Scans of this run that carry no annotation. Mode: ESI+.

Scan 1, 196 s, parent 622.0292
140.069 -> I=6
177.038 -> I=6
226.920 -> I=6
235.988 -> I=10
249.934 -> I=6
270.107 -> I=6
362.273 -> I=6
370.220 -> I=6
372.036 -> I=6
394.977 -> I=7
415.969 -> I=7
476.003 -> I=9
540.008 -> I=10
558.005 -> I=8
605.325 -> I=7
613.467 -> I=7
619.833 -> I=8
622.028 -> I=100

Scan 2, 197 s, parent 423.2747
89.059 -> I=100
103.039 -> I=34
113.058 -> I=17
133.090 -> I=81
146.098 -> I=16
166.086 -> I=20
177.111 -> I=20
199.124 -> I=15
210.110 -> I=21
221.135 -> I=16
229.061 -> I=16
243.145 -> I=16
244.095 -> I=14
309.192 -> I=19
319.140 -> I=13
406.253 -> I=24
414.765 -> I=46
417.742 -> I=23

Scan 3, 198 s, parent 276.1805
138.126 -> I=12
150.124 -> I=6
158.117 -> I=12
177.089 -> I=8
188.132 -> I=100
188.193 -> I=9
206.139 -> I=11
213.164 -> I=10
217.121 -> I=7
230.174 -> I=8
232.182 -> I=17
233.186 -> I=24
239.164 -> I=11
256.168 -> I=9
257.971 -> I=9
276.181 -> I=68

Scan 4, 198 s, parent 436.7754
89.059 -> I=50
131.069 -> I=8
133.086 -> I=100
134.089 -> I=13
166.088 -> I=8
175.096 -> I=7
177.113 -> I=65
178.117 -> I=8
188.103 -> I=9
199.123 -> I=16
210.115 -> I=9
221.138 -> I=26
243.151 -> I=9
265.168 -> I=12
309.190 -> I=14
428.263 -> I=30
428.763 -> I=11
435.224 -> I=14

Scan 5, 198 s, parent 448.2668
89.061 -> I=47
133.086 -> I=64
134.092 -> I=14
144.078 -> I=16
166.094 -> I=11
175.097 -> I=21
177.112 -> I=63
188.100 -> I=15
210.113 -> I=12
221.141 -> I=23
254.148 -> I=22
265.164 -> I=21
395.227 -> I=11
428.761 -> I=26
429.262 -> I=12
437.280 -> I=14
439.253 -> I=100
439.751 -> I=27

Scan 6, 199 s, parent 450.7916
89.060 -> I=16
103.040 -> I=6
131.073 -> I=10
133.084 -> I=22
175.097 -> I=6
177.108 -> I=15
193.055 -> I=9
221.136 -> I=13
222.144 -> I=6
229.116 -> I=10
232.129 -> I=6
267.182 -> I=6
309.188 -> I=8
332.197 -> I=7
439.242 -> I=15
439.756 -> I=8
448.252 -> I=8
449.268 -> I=100

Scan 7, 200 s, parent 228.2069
105.035 -> I=27
149.055 -> I=27
156.141 -> I=22
179.149 -> I=14
183.151 -> I=100
183.237 -> I=5
186.049 -> I=21
186.956 -> I=26
208.087 -> I=25
211.090 -> I=14
228.205 -> I=65

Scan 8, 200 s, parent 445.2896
89.062 -> I=20
103.038 -> I=31
133.086 -> I=42
177.114 -> I=36
193.051 -> I=41
197.106 -> I=12
210.121 -> I=13
221.138 -> I=27
235.149 -> I=16
237.078 -> I=22
243.150 -> I=16
254.146 -> I=11
427.293 -> I=100
428.290 -> I=17
431.187 -> I=23
436.780 -> I=12
437.272 -> I=17
439.248 -> I=36

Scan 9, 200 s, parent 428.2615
89.060 -> I=80
124.081 -> I=19
133.085 -> I=73
139.079 -> I=19
155.096 -> I=23
177.114 -> I=45
179.122 -> I=28
186.115 -> I=18
193.049 -> I=100
205.143 -> I=22
209.099 -> I=18
225.139 -> I=18
233.170 -> I=18
237.078 -> I=30
239.120 -> I=18
286.053 -> I=17
293.202 -> I=18
421.751 -> I=18

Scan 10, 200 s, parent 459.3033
89.057 -> I=53
102.065 -> I=29
103.037 -> I=28
133.085 -> I=100
134.091 -> I=37
177.112 -> I=89
178.120 -> I=22
199.118 -> I=25
205.105 -> I=24
221.144 -> I=24
282.193 -> I=23
286.107 -> I=23
341.012 -> I=36
393.272 -> I=24
397.240 -> I=23
421.136 -> I=22
450.799 -> I=31
457.235 -> I=79

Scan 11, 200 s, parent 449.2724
89.058 -> I=14
102.068 -> I=7
121.097 -> I=6
133.085 -> I=22
134.091 -> I=7
177.110 -> I=22
193.049 -> I=100
194.053 -> I=7
199.124 -> I=7
211.992 -> I=6
221.136 -> I=7
237.072 -> I=41
281.103 -> I=6
325.128 -> I=6
431.191 -> I=35
432.192 -> I=10
443.771 -> I=10
449.271 -> I=75

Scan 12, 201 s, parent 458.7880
89.059 -> I=50
91.064 -> I=7
131.069 -> I=13
133.085 -> I=100
134.092 -> I=9
177.112 -> I=47
178.117 -> I=8
221.137 -> I=40
243.151 -> I=13
265.161 -> I=9
274.178 -> I=7
283.180 -> I=8
309.193 -> I=11
327.199 -> I=7
450.271 -> I=18
451.275 -> I=11
457.233 -> I=16
458.790 -> I=16

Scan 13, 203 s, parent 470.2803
89.059 -> I=84
131.073 -> I=15
133.085 -> I=100
134.091 -> I=10
155.101 -> I=23
177.111 -> I=92
199.125 -> I=35
221.138 -> I=19
231.124 -> I=11
243.154 -> I=19
253.039 -> I=10
265.163 -> I=22
287.171 -> I=10
321.123 -> I=10
427.284 -> I=12
441.271 -> I=12
459.285 -> I=9
461.261 -> I=23

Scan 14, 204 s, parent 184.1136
97.972 -> I=29
121.095 -> I=24
125.076 -> I=18
130.121 -> I=26
141.946 -> I=16
141.967 -> I=37
143.129 -> I=22
156.141 -> I=26
159.966 -> I=15
161.099 -> I=56
163.113 -> I=28
179.105 -> I=18
181.121 -> I=18
184.114 -> I=100

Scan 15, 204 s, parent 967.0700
227.937 -> I=3
239.127 -> I=3
274.095 -> I=4
387.157 -> I=4
420.350 -> I=3
513.239 -> I=3
677.965 -> I=6
711.373 -> I=3
789.680 -> I=3
789.978 -> I=7
820.711 -> I=3
922.006 -> I=100
923.019 -> I=29
924.038 -> I=5
925.009 -> I=4
940.213 -> I=5
952.047 -> I=5
965.546 -> I=23

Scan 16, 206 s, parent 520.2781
89.058 -> I=26
130.093 -> I=22
133.083 -> I=100
161.088 -> I=19
175.102 -> I=18
177.112 -> I=47
199.111 -> I=18
219.121 -> I=18
228.090 -> I=18
240.111 -> I=21
240.132 -> I=18
316.079 -> I=20
328.171 -> I=24
457.212 -> I=18
516.806 -> I=30
517.281 -> I=22
517.303 -> I=19
518.245 -> I=19

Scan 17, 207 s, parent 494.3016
89.062 -> I=31
89.082 -> I=8
107.073 -> I=9
117.091 -> I=17
130.085 -> I=10
133.085 -> I=100
134.089 -> I=8
177.111 -> I=64
193.051 -> I=10
199.130 -> I=21
221.140 -> I=30
244.150 -> I=9
265.160 -> I=18
309.190 -> I=14
357.679 -> I=8
428.755 -> I=9
492.292 -> I=12
494.305 -> I=28

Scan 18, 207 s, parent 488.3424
134.090 -> I=19
147.069 -> I=15
191.125 -> I=16
193.045 -> I=27
228.124 -> I=27
229.078 -> I=18
263.195 -> I=20
267.163 -> I=17
284.157 -> I=15
333.064 -> I=20
411.214 -> I=21
434.847 -> I=15
471.317 -> I=100
472.317 -> I=28
473.314 -> I=21
475.218 -> I=21
486.326 -> I=22
488.341 -> I=55

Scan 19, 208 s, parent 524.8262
89.059 -> I=58
102.065 -> I=8
133.086 -> I=100
134.089 -> I=11
175.095 -> I=16
177.111 -> I=72
199.122 -> I=17
208.129 -> I=6
210.110 -> I=6
221.141 -> I=27
265.165 -> I=19
309.187 -> I=11
353.215 -> I=8
397.259 -> I=7
480.792 -> I=9
516.309 -> I=8
516.817 -> I=7
524.827 -> I=15

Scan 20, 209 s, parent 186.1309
100.061 -> I=12
129.074 -> I=14
130.051 -> I=13
140.067 -> I=23
145.105 -> I=28
151.108 -> I=17
152.113 -> I=16
154.157 -> I=10
158.114 -> I=14
163.114 -> I=100
164.108 -> I=20
186.132 -> I=67

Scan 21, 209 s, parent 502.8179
89.063 -> I=93
101.118 -> I=63
113.056 -> I=99
121.085 -> I=50
133.086 -> I=96
148.066 -> I=49
162.083 -> I=68
191.099 -> I=48
193.047 -> I=64
219.120 -> I=83
221.141 -> I=89
254.141 -> I=55
265.152 -> I=90
397.241 -> I=100
479.154 -> I=55
485.288 -> I=97
494.303 -> I=65
501.231 -> I=57

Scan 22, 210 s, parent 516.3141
89.059 -> I=56
90.063 -> I=13
97.071 -> I=11
103.080 -> I=11
117.098 -> I=15
131.071 -> I=11
133.084 -> I=100
134.089 -> I=17
146.092 -> I=11
177.111 -> I=86
177.192 -> I=13
186.089 -> I=11
193.051 -> I=14
199.125 -> I=20
237.075 -> I=12
312.155 -> I=12
395.236 -> I=12
405.257 -> I=11

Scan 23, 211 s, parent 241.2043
123.097 -> I=79
123.121 -> I=90
124.857 -> I=26
140.143 -> I=77
151.119 -> I=64
168.066 -> I=84
171.151 -> I=100
179.085 -> I=71

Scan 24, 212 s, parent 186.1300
81.068 -> I=15
115.964 -> I=10
133.098 -> I=11
142.086 -> I=8
145.102 -> I=16
151.108 -> I=17
163.115 -> I=45
163.935 -> I=4
181.128 -> I=10
181.952 -> I=9
186.131 -> I=100

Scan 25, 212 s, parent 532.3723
103.076 -> I=93
133.084 -> I=49
143.112 -> I=49
146.091 -> I=35
163.082 -> I=43
167.008 -> I=36
173.055 -> I=35
192.126 -> I=43
221.148 -> I=32
235.179 -> I=36
320.195 -> I=41
335.179 -> I=35
338.156 -> I=41
369.719 -> I=50
408.746 -> I=34
500.214 -> I=34
515.334 -> I=51
532.369 -> I=100

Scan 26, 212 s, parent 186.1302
91.058 -> I=17
115.055 -> I=15
116.064 -> I=19
127.096 -> I=48
145.104 -> I=41
145.930 -> I=23
146.106 -> I=15
151.111 -> I=34
157.119 -> I=12
163.114 -> I=100
165.129 -> I=19
167.141 -> I=20
168.112 -> I=26
181.126 -> I=23
186.130 -> I=65

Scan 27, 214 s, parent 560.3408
89.060 -> I=10
131.068 -> I=10
133.086 -> I=100
161.119 -> I=14
175.094 -> I=20
177.114 -> I=58
221.148 -> I=20
239.144 -> I=12
243.156 -> I=8
244.153 -> I=9
287.180 -> I=18
327.193 -> I=15
333.689 -> I=9
353.219 -> I=9
428.287 -> I=10
441.275 -> I=9
481.279 -> I=8
553.822 -> I=17

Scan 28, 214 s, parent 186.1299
98.050 -> I=8
127.039 -> I=14
127.096 -> I=11
128.951 -> I=13
130.083 -> I=10
140.997 -> I=12
142.966 -> I=8
144.991 -> I=10
145.101 -> I=45
163.114 -> I=100
167.104 -> I=12
181.124 -> I=12
186.126 -> I=42

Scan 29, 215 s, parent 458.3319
103.072 -> I=25
161.123 -> I=23
163.076 -> I=30
165.090 -> I=23
191.130 -> I=29
219.116 -> I=22
229.108 -> I=24
256.123 -> I=21
257.083 -> I=24
263.184 -> I=48
275.153 -> I=24
277.105 -> I=24
281.167 -> I=24
281.193 -> I=20
408.810 -> I=32
412.359 -> I=21
441.307 -> I=100
458.330 -> I=38

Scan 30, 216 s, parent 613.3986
89.060 -> I=33
90.062 -> I=20
133.087 -> I=100
145.049 -> I=21
177.111 -> I=23
178.116 -> I=29
228.120 -> I=22
230.157 -> I=24
265.146 -> I=26
313.131 -> I=20
354.228 -> I=21
372.175 -> I=22
458.307 -> I=22
533.304 -> I=20
590.867 -> I=26
610.313 -> I=29
611.354 -> I=25
613.394 -> I=50

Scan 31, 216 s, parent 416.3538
133.031 -> I=10
133.089 -> I=9
153.097 -> I=7
155.100 -> I=9
177.114 -> I=7
189.044 -> I=5
207.149 -> I=5
222.150 -> I=6
326.236 -> I=5
331.169 -> I=5
334.048 -> I=6
353.194 -> I=6
361.173 -> I=5
363.950 -> I=5
392.176 -> I=5
398.283 -> I=5
413.153 -> I=7
416.355 -> I=100

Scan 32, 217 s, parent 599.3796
87.044 -> I=23
89.061 -> I=26
91.057 -> I=25
103.036 -> I=29
117.090 -> I=22
124.076 -> I=21
133.086 -> I=28
177.113 -> I=35
196.081 -> I=21
288.106 -> I=19
327.196 -> I=25
351.199 -> I=19
375.104 -> I=18
590.870 -> I=38
591.383 -> I=20
593.344 -> I=25
596.328 -> I=31
599.380 -> I=100

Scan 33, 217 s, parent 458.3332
89.062 -> I=19
103.071 -> I=22
113.098 -> I=23
133.083 -> I=33
147.100 -> I=46
179.030 -> I=21
237.119 -> I=21
249.169 -> I=34
273.119 -> I=21
302.180 -> I=20
307.214 -> I=26
359.174 -> I=23
395.063 -> I=18
420.311 -> I=22
439.014 -> I=23
439.213 -> I=36
441.305 -> I=100
456.319 -> I=41

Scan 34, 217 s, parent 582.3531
89.058 -> I=70
121.087 -> I=31
133.086 -> I=100
208.071 -> I=21
266.093 -> I=25
266.173 -> I=21
293.137 -> I=25
295.172 -> I=26
331.188 -> I=20
333.186 -> I=33
367.090 -> I=29
375.225 -> I=22
427.776 -> I=34
444.280 -> I=21
485.293 -> I=22
502.142 -> I=21
516.140 -> I=22
579.357 -> I=32

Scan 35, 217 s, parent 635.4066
89.058 -> I=27
90.062 -> I=21
117.093 -> I=20
133.085 -> I=30
177.110 -> I=64
206.146 -> I=19
229.144 -> I=16
262.091 -> I=18
276.160 -> I=16
281.101 -> I=16
309.191 -> I=19
353.214 -> I=14
363.148 -> I=15
454.734 -> I=16
501.775 -> I=16
631.833 -> I=14
632.325 -> I=20
635.406 -> I=100

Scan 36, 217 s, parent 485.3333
101.097 -> I=37
103.075 -> I=31
133.085 -> I=100
147.083 -> I=29
147.100 -> I=64
161.116 -> I=31
177.111 -> I=33
228.128 -> I=32
239.110 -> I=29
253.192 -> I=35
281.132 -> I=39
282.207 -> I=32
301.163 -> I=31
309.221 -> I=37
385.096 -> I=31
388.691 -> I=31
390.729 -> I=41
441.300 -> I=43

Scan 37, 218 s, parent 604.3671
89.061 -> I=42
90.066 -> I=15
133.086 -> I=100
134.087 -> I=14
161.121 -> I=16
177.114 -> I=32
199.142 -> I=15
219.120 -> I=18
244.157 -> I=15
309.196 -> I=16
369.174 -> I=14
375.217 -> I=19
431.971 -> I=14
537.322 -> I=14
567.981 -> I=18
587.312 -> I=16
592.343 -> I=15
604.368 -> I=21

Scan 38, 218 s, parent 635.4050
87.039 -> I=11
89.058 -> I=41
117.091 -> I=7
131.074 -> I=8
133.084 -> I=100
134.091 -> I=10
157.088 -> I=9
177.111 -> I=58
178.119 -> I=8
219.124 -> I=8
221.139 -> I=12
265.164 -> I=13
295.698 -> I=7
441.266 -> I=10
626.394 -> I=12
633.339 -> I=11
633.851 -> I=10
635.399 -> I=26

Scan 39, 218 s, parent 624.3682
89.058 -> I=21
131.072 -> I=11
133.087 -> I=54
177.112 -> I=55
179.124 -> I=7
193.050 -> I=9
265.168 -> I=10
281.100 -> I=9
283.205 -> I=6
287.170 -> I=6
309.198 -> I=8
415.261 -> I=7
441.264 -> I=7
529.316 -> I=8
540.009 -> I=14
621.888 -> I=10
622.027 -> I=100
622.858 -> I=6

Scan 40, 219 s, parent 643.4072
89.061 -> I=11
115.074 -> I=9
133.086 -> I=41
134.092 -> I=10
177.113 -> I=30
221.142 -> I=10
223.150 -> I=12
228.115 -> I=11
239.148 -> I=10
254.138 -> I=10
459.780 -> I=9
585.246 -> I=13
634.888 -> I=48
635.397 -> I=12
635.893 -> I=12
637.376 -> I=19
640.642 -> I=9
643.407 -> I=100

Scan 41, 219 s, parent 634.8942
89.059 -> I=71
102.069 -> I=13
132.071 -> I=12
133.086 -> I=100
144.073 -> I=13
177.111 -> I=23
221.140 -> I=32
254.144 -> I=28
283.175 -> I=12
295.690 -> I=14
296.190 -> I=12
334.205 -> I=12
353.218 -> I=15
397.259 -> I=13
442.243 -> I=12
582.268 -> I=12
631.361 -> I=18
633.329 -> I=17

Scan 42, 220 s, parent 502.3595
114.086 -> I=12
131.071 -> I=12
133.084 -> I=30
148.094 -> I=15
205.140 -> I=13
208.119 -> I=14
221.133 -> I=15
228.125 -> I=48
232.132 -> I=16
296.184 -> I=31
297.179 -> I=15
439.196 -> I=13
453.687 -> I=17
465.189 -> I=17
485.332 -> I=65
486.331 -> I=18
500.345 -> I=25
502.355 -> I=100

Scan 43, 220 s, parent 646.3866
89.059 -> I=58
90.062 -> I=9
133.085 -> I=100
133.120 -> I=9
161.118 -> I=11
177.111 -> I=49
178.116 -> I=13
199.123 -> I=14
221.138 -> I=39
265.168 -> I=19
627.379 -> I=12
635.392 -> I=16
637.370 -> I=10
643.399 -> I=20
643.903 -> I=16
644.366 -> I=13
644.422 -> I=9
646.383 -> I=14

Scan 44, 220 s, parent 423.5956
89.060 -> I=39
110.071 -> I=33
133.086 -> I=100
134.091 -> I=40
155.095 -> I=25
177.081 -> I=29
177.114 -> I=66
197.118 -> I=32
205.085 -> I=27
208.092 -> I=30
215.132 -> I=38
295.186 -> I=56
320.940 -> I=32
333.168 -> I=24
333.992 -> I=25
346.141 -> I=24
376.251 -> I=31
421.233 -> I=40

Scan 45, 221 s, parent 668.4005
89.057 -> I=32
133.085 -> I=100
166.092 -> I=14
175.099 -> I=18
177.112 -> I=83
178.113 -> I=27
221.138 -> I=28
228.117 -> I=19
265.167 -> I=23
266.170 -> I=14
281.110 -> I=19
309.192 -> I=16
353.214 -> I=16
622.035 -> I=31
623.035 -> I=16
657.411 -> I=13
665.432 -> I=17
668.399 -> I=48

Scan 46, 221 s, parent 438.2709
89.060 -> I=32
103.037 -> I=10
133.086 -> I=100
134.087 -> I=26
144.080 -> I=11
177.110 -> I=23
221.134 -> I=17
243.150 -> I=13
249.077 -> I=11
298.158 -> I=12
309.116 -> I=11
309.184 -> I=11
313.178 -> I=9
359.079 -> I=11
360.991 -> I=12
392.198 -> I=11
436.272 -> I=13
436.405 -> I=11

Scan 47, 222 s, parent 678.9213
89.058 -> I=32
90.071 -> I=11
133.087 -> I=86
161.115 -> I=13
175.098 -> I=10
177.112 -> I=100
178.119 -> I=13
221.139 -> I=29
265.167 -> I=29
274.170 -> I=11
282.194 -> I=19
287.154 -> I=14
309.189 -> I=12
326.218 -> I=10
339.716 -> I=11
634.896 -> I=11
677.370 -> I=18
678.926 -> I=52

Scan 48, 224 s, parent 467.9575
89.059 -> I=60
117.091 -> I=9
124.082 -> I=10
131.068 -> I=17
133.086 -> I=100
134.090 -> I=15
166.091 -> I=10
168.106 -> I=11
177.111 -> I=78
178.118 -> I=10
210.116 -> I=14
215.129 -> I=13
221.135 -> I=15
239.147 -> I=13
265.162 -> I=12
283.173 -> I=9
309.190 -> I=11
398.260 -> I=9

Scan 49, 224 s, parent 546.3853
103.080 -> I=15
133.093 -> I=17
156.102 -> I=15
177.110 -> I=38
188.076 -> I=18
193.047 -> I=15
249.178 -> I=15
344.166 -> I=18
353.000 -> I=16
353.726 -> I=20
359.246 -> I=15
475.285 -> I=14
518.654 -> I=18
527.339 -> I=14
529.359 -> I=25
530.361 -> I=18
537.815 -> I=16
546.382 -> I=100

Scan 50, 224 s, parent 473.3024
89.058 -> I=100
102.068 -> I=13
103.042 -> I=13
107.075 -> I=10
131.083 -> I=16
133.085 -> I=86
146.093 -> I=19
151.095 -> I=11
155.098 -> I=14
177.113 -> I=81
188.102 -> I=11
215.129 -> I=11
221.137 -> I=29
243.150 -> I=12
265.155 -> I=12
298.176 -> I=14
372.230 -> I=14
471.247 -> I=10

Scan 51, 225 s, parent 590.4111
85.066 -> I=14
117.093 -> I=11
133.085 -> I=15
177.110 -> I=20
191.122 -> I=29
240.133 -> I=15
266.207 -> I=10
295.201 -> I=15
325.219 -> I=16
336.224 -> I=11
546.044 -> I=10
554.275 -> I=18
573.391 -> I=22
574.390 -> I=27
575.823 -> I=13
587.834 -> I=20
588.400 -> I=35
590.404 -> I=100

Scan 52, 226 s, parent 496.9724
89.059 -> I=70
102.068 -> I=10
117.090 -> I=10
124.081 -> I=10
133.085 -> I=100
134.089 -> I=13
146.088 -> I=8
155.098 -> I=16
166.088 -> I=6
175.092 -> I=9
177.113 -> I=65
188.100 -> I=8
210.114 -> I=6
221.138 -> I=51
243.153 -> I=15
265.164 -> I=15
283.177 -> I=6
309.189 -> I=7

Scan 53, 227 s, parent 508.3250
89.062 -> I=22
90.062 -> I=7
102.068 -> I=6
124.076 -> I=7
133.086 -> I=100
134.086 -> I=7
146.093 -> I=6
155.099 -> I=22
166.093 -> I=7
177.112 -> I=62
178.118 -> I=7
199.125 -> I=7
210.113 -> I=8
221.138 -> I=19
232.128 -> I=12
243.150 -> I=7
265.166 -> I=13
353.215 -> I=6

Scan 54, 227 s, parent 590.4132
99.078 -> I=14
177.112 -> I=27
188.105 -> I=14
231.160 -> I=15
269.115 -> I=19
283.193 -> I=16
284.183 -> I=16
339.233 -> I=17
373.196 -> I=22
382.227 -> I=15
386.207 -> I=13
481.326 -> I=14
483.115 -> I=15
534.299 -> I=18
545.244 -> I=16
556.234 -> I=14
573.383 -> I=14
590.416 -> I=100

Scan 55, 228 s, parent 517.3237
89.060 -> I=59
103.037 -> I=7
131.071 -> I=8
133.085 -> I=100
175.097 -> I=15
177.113 -> I=73
199.125 -> I=10
215.125 -> I=10
221.137 -> I=17
243.151 -> I=8
265.168 -> I=9
276.156 -> I=15
283.183 -> I=8
309.195 -> I=7
310.201 -> I=13
353.220 -> I=16
393.215 -> I=8
429.739 -> I=8

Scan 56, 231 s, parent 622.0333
133.087 -> I=7
193.048 -> I=10
219.122 -> I=10
227.926 -> I=10
245.936 -> I=8
271.208 -> I=10
274.180 -> I=7
299.122 -> I=6
349.960 -> I=10
351.228 -> I=6
411.975 -> I=8
431.314 -> I=11
476.015 -> I=7
540.008 -> I=8
584.894 -> I=7
620.338 -> I=11
620.393 -> I=7
622.027 -> I=100

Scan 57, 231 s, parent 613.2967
85.029 -> I=38
86.032 -> I=21
129.060 -> I=46
145.047 -> I=21
147.064 -> I=100
178.037 -> I=24
253.197 -> I=53
299.107 -> I=27
309.119 -> I=32
326.118 -> I=25
381.408 -> I=22
413.317 -> I=24
431.325 -> I=34
434.341 -> I=22
442.156 -> I=23
593.372 -> I=86
594.374 -> I=64
610.334 -> I=22

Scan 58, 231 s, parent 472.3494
85.028 -> I=29
87.048 -> I=24
89.061 -> I=47
109.065 -> I=24
111.045 -> I=31
129.054 -> I=28
133.085 -> I=28
161.116 -> I=84
163.051 -> I=26
247.111 -> I=29
253.123 -> I=30
329.279 -> I=31
391.066 -> I=28
409.125 -> I=30
436.204 -> I=30
455.316 -> I=100
456.367 -> I=26
472.345 -> I=57

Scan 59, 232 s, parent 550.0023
80.053 -> I=6
89.060 -> I=60
102.068 -> I=6
124.082 -> I=6
131.069 -> I=9
133.085 -> I=100
134.090 -> I=13
155.099 -> I=12
177.111 -> I=78
199.131 -> I=14
219.122 -> I=6
221.137 -> I=40
243.154 -> I=17
267.182 -> I=5
441.260 -> I=6
503.311 -> I=6
529.323 -> I=5
548.315 -> I=6

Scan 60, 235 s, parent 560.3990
103.037 -> I=12
123.117 -> I=10
133.083 -> I=15
166.038 -> I=12
207.129 -> I=16
219.126 -> I=15
228.118 -> I=18
230.892 -> I=11
265.141 -> I=13
313.188 -> I=11
321.238 -> I=17
423.296 -> I=24
448.960 -> I=15
471.341 -> I=11
476.210 -> I=10
526.016 -> I=11
543.377 -> I=36
560.396 -> I=100

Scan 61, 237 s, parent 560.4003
133.085 -> I=19
147.101 -> I=60
190.118 -> I=18
191.122 -> I=14
221.136 -> I=14
238.143 -> I=14
263.193 -> I=27
293.099 -> I=14
295.210 -> I=15
340.244 -> I=16
375.209 -> I=19
523.297 -> I=14
530.343 -> I=14
543.374 -> I=53
544.251 -> I=15
544.370 -> I=27
558.379 -> I=19
560.400 -> I=100

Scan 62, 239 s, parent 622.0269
89.060 -> I=16
133.085 -> I=8
155.101 -> I=8
173.081 -> I=5
175.095 -> I=13
177.113 -> I=31
199.125 -> I=9
222.146 -> I=5
241.037 -> I=5
331.947 -> I=8
371.188 -> I=5
393.968 -> I=6
476.001 -> I=6
539.992 -> I=10
591.872 -> I=6
619.350 -> I=7
620.335 -> I=5
622.029 -> I=100

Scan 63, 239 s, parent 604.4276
89.065 -> I=15
101.094 -> I=28
131.076 -> I=15
147.102 -> I=26
226.156 -> I=16
273.172 -> I=26
290.193 -> I=16
305.191 -> I=18
337.222 -> I=15
387.915 -> I=15
452.265 -> I=18
486.348 -> I=17
529.981 -> I=16
576.972 -> I=21
577.256 -> I=15
587.415 -> I=30
602.408 -> I=24
604.423 -> I=100

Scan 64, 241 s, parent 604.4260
133.088 -> I=22
147.100 -> I=48
191.131 -> I=37
205.146 -> I=17
218.095 -> I=18
238.169 -> I=25
260.056 -> I=20
290.130 -> I=17
298.204 -> I=17
352.215 -> I=18
414.168 -> I=17
452.240 -> I=25
564.964 -> I=17
585.291 -> I=18
587.392 -> I=22
601.646 -> I=21
602.399 -> I=36
604.428 -> I=100

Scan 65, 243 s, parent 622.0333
133.086 -> I=25
193.048 -> I=16
194.052 -> I=5
227.929 -> I=5
237.074 -> I=11
270.147 -> I=6
281.101 -> I=6
287.944 -> I=7
290.928 -> I=6
307.171 -> I=6
331.956 -> I=7
413.996 -> I=6
426.091 -> I=6
441.273 -> I=5
540.014 -> I=6
558.032 -> I=7
596.349 -> I=6
622.028 -> I=100

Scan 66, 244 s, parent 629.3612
90.062 -> I=33
155.078 -> I=27
188.123 -> I=41
190.054 -> I=30
193.047 -> I=100
233.128 -> I=31
237.073 -> I=36
274.166 -> I=38
278.191 -> I=42
284.126 -> I=33
303.028 -> I=36
358.919 -> I=44
363.124 -> I=32
463.261 -> I=29
511.001 -> I=29
611.118 -> I=31
621.339 -> I=29
629.361 -> I=49

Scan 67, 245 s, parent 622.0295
87.046 -> I=6
133.091 -> I=6
140.071 -> I=5
193.049 -> I=19
225.944 -> I=7
237.077 -> I=9
238.082 -> I=6
238.118 -> I=6
248.927 -> I=6
267.957 -> I=5
278.185 -> I=8
279.193 -> I=6
281.104 -> I=6
301.117 -> I=6
322.162 -> I=5
401.217 -> I=8
455.991 -> I=6
622.030 -> I=100

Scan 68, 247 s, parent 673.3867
103.039 -> I=16
139.113 -> I=17
169.125 -> I=17
177.113 -> I=28
193.047 -> I=100
205.128 -> I=25
229.102 -> I=16
237.074 -> I=31
238.081 -> I=17
238.133 -> I=23
241.161 -> I=17
307.228 -> I=18
323.200 -> I=20
405.755 -> I=17
467.225 -> I=19
595.266 -> I=17
665.396 -> I=19
668.357 -> I=20

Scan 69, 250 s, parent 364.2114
180.106 -> I=15
184.114 -> I=16
199.108 -> I=17
201.166 -> I=14
209.131 -> I=33
213.140 -> I=17
229.197 -> I=14
240.183 -> I=14
255.172 -> I=78
273.185 -> I=16
301.180 -> I=26
316.201 -> I=100
317.206 -> I=31
333.208 -> I=31
334.208 -> I=19
346.206 -> I=15
347.176 -> I=28
348.221 -> I=20

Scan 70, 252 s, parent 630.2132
117.106 -> I=17
133.097 -> I=33
161.155 -> I=17
167.067 -> I=20
186.107 -> I=21
188.105 -> I=21
189.112 -> I=22
193.050 -> I=21
228.117 -> I=100
229.128 -> I=22
295.178 -> I=18
324.044 -> I=19
327.196 -> I=17
365.159 -> I=17
369.202 -> I=20
420.209 -> I=22
465.281 -> I=23
625.084 -> I=17

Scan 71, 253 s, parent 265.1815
139.106 -> I=22
185.091 -> I=100
188.085 -> I=17
226.103 -> I=14
226.220 -> I=67
226.256 -> I=20
228.218 -> I=13
260.180 -> I=13

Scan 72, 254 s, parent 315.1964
111.070 -> I=68
171.079 -> I=50
173.092 -> I=59
187.112 -> I=44
195.135 -> I=54
199.106 -> I=41
207.119 -> I=52
209.119 -> I=100
213.126 -> I=97
214.130 -> I=50
239.178 -> I=46
245.137 -> I=55
255.141 -> I=49
269.171 -> I=76
273.141 -> I=65
297.183 -> I=62
302.236 -> I=40
313.242 -> I=59

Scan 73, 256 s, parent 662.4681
117.055 -> I=25
169.130 -> I=26
177.125 -> I=30
217.099 -> I=24
221.132 -> I=30
256.130 -> I=24
265.165 -> I=25
301.230 -> I=24
325.212 -> I=33
356.213 -> I=24
360.218 -> I=26
416.190 -> I=27
442.763 -> I=23
482.264 -> I=26
623.365 -> I=25
628.160 -> I=36
646.436 -> I=26
662.465 -> I=100

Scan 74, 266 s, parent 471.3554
103.074 -> I=19
120.079 -> I=14
133.089 -> I=14
140.067 -> I=12
171.111 -> I=37
209.064 -> I=10
219.105 -> I=12
226.216 -> I=55
227.234 -> I=16
235.144 -> I=20
240.920 -> I=16
267.136 -> I=10
326.212 -> I=13
327.266 -> I=16
373.200 -> I=10
401.228 -> I=11
438.058 -> I=12
471.356 -> I=100

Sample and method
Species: Homo sapiens
MS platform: maXis
Preparation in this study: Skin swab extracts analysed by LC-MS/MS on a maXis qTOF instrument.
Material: skin swab extract
Title: skin swabs
Keywords: skin swabs, lesions
